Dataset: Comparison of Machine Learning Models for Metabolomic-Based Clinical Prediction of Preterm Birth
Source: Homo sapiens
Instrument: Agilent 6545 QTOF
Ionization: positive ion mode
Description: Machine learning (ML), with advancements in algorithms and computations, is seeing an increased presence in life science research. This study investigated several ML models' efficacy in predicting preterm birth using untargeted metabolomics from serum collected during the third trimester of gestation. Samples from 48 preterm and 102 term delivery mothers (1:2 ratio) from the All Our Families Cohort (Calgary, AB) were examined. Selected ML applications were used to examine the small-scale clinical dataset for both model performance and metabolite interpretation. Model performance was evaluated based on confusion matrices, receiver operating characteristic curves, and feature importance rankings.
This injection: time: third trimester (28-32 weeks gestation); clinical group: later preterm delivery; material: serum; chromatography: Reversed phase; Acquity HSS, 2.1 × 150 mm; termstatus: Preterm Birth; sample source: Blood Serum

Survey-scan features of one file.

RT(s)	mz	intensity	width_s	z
289	753.937	8.4e2	13	-
289	887.013	8.2e2	13	2
290	318.164	4.8e3	3	2
290	165.088	3.4e3	3	1
290	475.324	1.3e3	3	-
290	215.125	1.3e3	5	-
290	941.544	1.2e3	14	1
290	608.381	8.5e2	3	-
290	613.339	5.9e3	3	1
290	580.345	1.3e3	4	1
290	172.133	1.1e3	7	-
290	416.283	1.1e3	6	-
290	283.158	9.9e2	2	-
290	311.079	9.1e2	3	-
290	203.065	8.7e2	6	-
290	219.060	7.9e2	3	-
290	224.125	1.7e3	3	-
290	95.085	1.7e3	4	-
290	538.808	1.7e3	12	-
290	144.549	1.3e3	4	-
290	256.144	1.2e3	3	-
290	153.554	8.1e2	3	-
291	297.180	5.6e3	4	1
291	201.111	2.1e3	5	-
291	123.080	2.0e3	4	-
291	594.343	1.7e3	16	-
291	788.465	1.6e3	15	-
291	886.010	1.2e3	12	-
291	950.548	1.2e3	12	1
291	151.075	8.8e2	4	-
291	263.086	8.4e2	4	-
291	942.045	1.1e3	10	1
291	195.149	1.0e3	4	-
291	157.085	1.6e3	6	-
291	483.275	1.3e3	13	-
291	140.546	8.5e2	3	-
292	247.054	1.8e3	8	-
292	137.059	1.1e3	4	-
292	141.536	9.7e2	4	-
292	957.571	2.1e3	17	-
292	461.292	1.0e3	12	-
292	271.060	5.1e3	3	1
292	997.077	7.9e2	11	1
292	195.118	7.9e2	7	-
293	225.109	6.2e3	6	1
293	298.154	5.8e3	5	1
293	317.156	4.6e3	9	-
293	229.104	4.1e3	7	1
293	352.164	3.1e3	3	1
293	283.152	1.1e3	7	-
293	754.438	8.7e2	12	2
293	846.505	2.9e3	18	-
293	457.231	1.5e3	6	2
293	372.224	1.5e3	3	1
293	360.174	2.0e3	3	2
293	697.360	1.0e3	3	-
293	140.107	9.9e2	4	-
294	253.104	4.3e3	4	1
294	997.579	1.1e3	13	2
294	703.412	8.6e2	13	1
294	294.123	3.2e3	3	1
294	315.135	1.9e3	4	1
294	958.572	1.2e3	17	-
294	227.088	7.9e2	11	-
294	237.112	2.9e3	4	1
294	539.309	1.7e3	9	-
294	594.844	1.2e3	16	2
295	809.471	8.5e2	13	-
295	182.088	1.9e3	10	-
295	483.288	1.3e3	3	1
295	182.190	1.3e3	3	-
295	486.189	1.0e3	3	2
296	217.154	5.7e3	3	1
296	268.151	2.1e3	3	-
296	199.094	2.0e3	4	-
296	649.876	1.7e3	16	2
296	329.185	9.8e2	3	-
296	254.138	8.9e2	7	-
296	243.119	5.5e3	9	-
296	340.177	5.0e3	3	2
296	292.143	3.2e3	3	-
296	657.366	2.6e3	3	1
296	705.411	1.9e3	15	-
296	236.118	1.9e3	3	-
296	383.195	1.1e3	4	-
296	899.532	1.1e3	17	-
296	325.220	9.2e2	9	-
296	337.699	8.6e2	3	2
297	268.107	4.2e3	3	1
297	345.187	1.9e3	7	1
297	342.247	8.8e2	7	-
297	435.218	2.9e3	6	1
297	178.086	1.4e3	4	-
297	285.129	1.1e3	5	-
297	132.080	8.1e2	4	-
297	920.538	8.0e2	13	2
298	169.086	1.5e3	3	-
298	183.101	1.3e3	4	-
298	136.075	9.6e2	3	-
298	572.359	8.0e2	15	-
